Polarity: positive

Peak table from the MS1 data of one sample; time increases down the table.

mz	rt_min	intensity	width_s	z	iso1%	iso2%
490.405	17.76	1.2e2	6	-	-	-
421.333	17.76	1.2e2	12	-	-	-
488.393	17.76	1.1e2	4	-	-	-
501.389	17.76	9.9e1	6	-	-	-
703.507	17.76	9.6e1	3	-	-	-
431.317	17.76	8.9e1	6	-	-	-
434.349	17.76	7.3e1	3	-	-	-
663.447	17.76	6.9e1	3	-	-	-
679.644	17.76	6.8e1	4	-	-	-
484.467	17.76	6.6e1	6	-	-	-
367.306	17.76	6.5e1	3	-	-	-
338.328	17.76	6.1e1	9	-	-	-
697.565	17.76	6.1e1	4	-	-	-
456.420	17.76	5.4e1	3	-	-	-
406.322	17.76	5.3e1	5	-	-	-
519.438	17.77	1.5e2	13	-	-	-
492.429	17.77	1.5e2	23	-	-	-
589.507	17.77	1.4e2	4	-	-	-
633.569	17.77	1.3e2	8	-	-	-
657.535	17.77	1.3e2	6	-	-	-
557.436	17.77	1.3e2	5	-	-	-
698.577	17.77	1.2e2	3	-	-	-
690.634	17.77	1.0e2	3	-	-	-
409.339	17.77	1.0e2	9	-	-	-
447.345	17.77	1.0e2	3	-	-	-
422.351	17.77	9.6e1	5	-	-	-
555.445	17.77	8.7e1	4	-	-	-
379.291	17.77	8.2e1	8	-	-	-
408.337	17.77	7.9e1	5	-	-	-
661.470	17.77	6.6e1	5	-	-	-
610.152	17.77	6.5e1	5	-	-	-
405.302	17.77	6.1e1	3	-	-	-
899.709	17.77	5.9e1	5	-	-	-
611.158	17.77	5.3e1	3	-	-	-
427.372	17.77	5.2e1	4	-	-	-
542.543	17.77	4.9e1	4	-	-	-
662.623	17.78	1.6e2	4	-	-	-
485.365	17.78	1.5e2	13	-	-	-
624.612	17.78	1.4e2	4	-	-	-
591.535	17.78	1.4e2	4	-	-	-
561.491	17.78	1.3e2	5	-	-	-
559.460	17.78	1.3e2	12	-	-	-
545.452	17.78	1.2e2	16	-	-	-
499.385	17.78	1.2e2	2	-	-	-
525.491	17.78	1.2e2	19	-	-	-
674.618	17.78	1.2e2	8	-	-	-
613.501	17.78	1.1e2	8	-	-	-
512.387	17.78	1.1e2	5	-	-	-
489.393	17.78	1.1e2	4	-	-	-
433.339	17.78	9.8e1	3	-	-	-
453.395	17.78	9.5e1	2	-	-	-
423.341	17.78	9.4e1	20	-	-	-
322.283	17.78	8.8e1	5	-	-	-
747.559	17.78	7.6e1	3	-	-	-
582.456	17.78	6.1e1	2	-	-	-
503.407	17.78	1.4e2	8	-	-	-
533.459	17.78	1.3e2	2	-	-	-
569.456	17.78	1.1e2	4	-	-	-
649.603	17.78	1.0e2	4	-	-	-
541.418	17.78	8.2e1	4	-	-	-
527.519	17.78	5.6e1	4	-	-	-
291.241	17.78	5.4e1	6	-	-	-
435.346	17.79	9.2e1	8	-	-	-
528.822	17.79	5.8e1	3	-	-	-
661.606	17.81	1.0e2	3	-	-	-
115.965	17.82	1.4e2	2	-	-	-
104.008	17.82	1.3e2	2	-	-	-
447.776	17.82	9.2e1	4	-	-	-
462.804	17.83	9.6e1	2	-	-	-
165.986	17.83	8.1e1	3	-	-	-
103.956	17.84	1.2e2	3	-	-	-
300.888	17.85	1.4e2	8	-	-	-
158.002	17.85	1.4e2	12	-	-	-
199.980	17.85	1.2e2	5	-	-	-
148.932	17.85	6.8e1	2	-	-	-
130.007	17.87	1.1e2	10	-	-	-
277.854	17.87	1.0e2	8	-	-	-
253.832	17.87	5.9e1	5	-	-	-
165.982	17.87	5.4e1	6	-	-	-
277.858	17.88	1.1e2	5	-	-	-
163.991	17.88	5.9e1	8	-	-	-
301.880	17.88	5.8e1	7	-	-	-
105.961	17.88	5.2e1	9	-	-	-
126.962	17.88	5.1e1	3	-	-	-
304.876	17.89	1.0e2	5	-	-	-
110.519	17.89	9.3e1	13	-	-	-
102.013	17.89	5.9e1	17	-	-	-
153.951	17.89	1.6e2	8	-	-	-
112.962	17.89	5.5e1	4	-	-	-
171.991	17.90	1.1e2	14	-	-	-
296.859	17.90	6.6e1	5	-	-	-
115.969	17.90	5.6e1	4	-	-	-
512.802	17.91	5.1e1	8	-	-	-
371.780	17.91	4.3e1	5	-	-	-
297.873	17.92	1.3e2	6	-	-	-
275.880	17.92	1.0e2	11	-	-	-
453.764	17.92	7.4e1	6	-	-	-
169.976	17.93	1.0e2	10	-	-	-
276.889	17.93	6.7e1	7	-	-	-
180.988	17.93	5.5e1	7	-	-	-
155.985	17.93	5.4e1	3	-	-	-
109.019	17.93	4.4e1	11	-	-	-
230.875	17.93	4.2e1	4	-	-	-
303.878	17.94	1.5e2	7	-	-	-
408.772	17.94	1.4e2	15	-	-	-
304.882	17.94	1.1e2	10	-	-	-
254.854	17.94	9.8e1	7	-	-	-
263.859	17.94	6.3e1	16	-	-	-
597.618	17.94	4.6e1	11	-	-	-
147.967	17.94	1.3e2	14	-	-	-
156.969	17.95	8.8e1	12	-	-	-
288.885	17.96	6.7e1	9	-	-	-
146.974	17.96	4.8e1	3	-	-	-
481.700	17.96	4.4e1	11	-	-	-
299.887	17.97	1.4e2	4	-	-	-
138.994	17.97	5.5e1	7	-	-	-
453.768	17.98	5.8e1	4	-	-	-
184.984	17.99	8.6e1	4	-	-	-
247.938	17.99	6.8e1	9	-	-	-
305.884	17.99	4.4e1	5	-	-	-
297.875	18.00	1.1e2	4	-	-	-
480.699	18.00	8.2e1	7	-	-	-
142.962	18.00	1.6e2	19	-	-	-
254.850	18.00	6.4e1	5	-	-	-
509.700	18.00	5.0e1	11	-	-	-
244.862	18.00	4.9e1	11	-	-	-
363.779	18.01	1.6e2	15	1	19	-
139.964	18.01	1.5e2	19	-	-	-
259.884	18.01	9.9e1	15	-	-	-
480.705	18.01	6.8e1	6	-	-	-
114.966	18.03	1.2e2	22	-	-	-
285.884	18.03	7.8e1	6	-	-	-
153.950	18.03	7.0e1	5	-	-	-
143.962	18.03	7.0e1	10	-	-	-
156.971	18.05	6.8e1	4	-	-	-
126.964	18.06	4.5e1	12	-	-	-
303.876	18.07	5.8e1	9	-	-	-
318.784	18.08	6.7e1	13	-	-	-
299.888	18.09	6.4e1	6	-	-	-
276.890	18.09	5.4e1	6	-	-	-
143.959	18.10	7.6e1	36	-	-	-
156.967	18.11	5.3e1	10	-	-	-
117.934	18.41	4.2e1	12	-	-	-
258.881	18.43	4.6e1	3	-	-	-
139.961	18.48	5.4e1	5	-	-	-
258.877	18.49	5.4e1	8	-	-	-
145.934	18.49	5.5e1	5	-	-	-
186.951	18.50	4.8e1	3	-	-	-
186.956	18.55	4.7e1	3	-	-	-
182.970	18.56	4.2e1	4	-	-	-
128.949	18.66	5.6e1	17	-	-	-
142.960	18.66	4.2e1	16	-	-	-
246.857	18.71	4.7e1	16	-	-	-
146.936	18.75	5.4e1	59	-	-	-
143.958	18.80	5.4e1	15	-	-	-
145.928	18.90	4.5e1	5	-	-	-
128.950	19.12	4.2e1	17	-	-	-
128.948	19.23	5.5e1	9	-	-	-
143.959	19.31	5.4e1	28	-	-	-
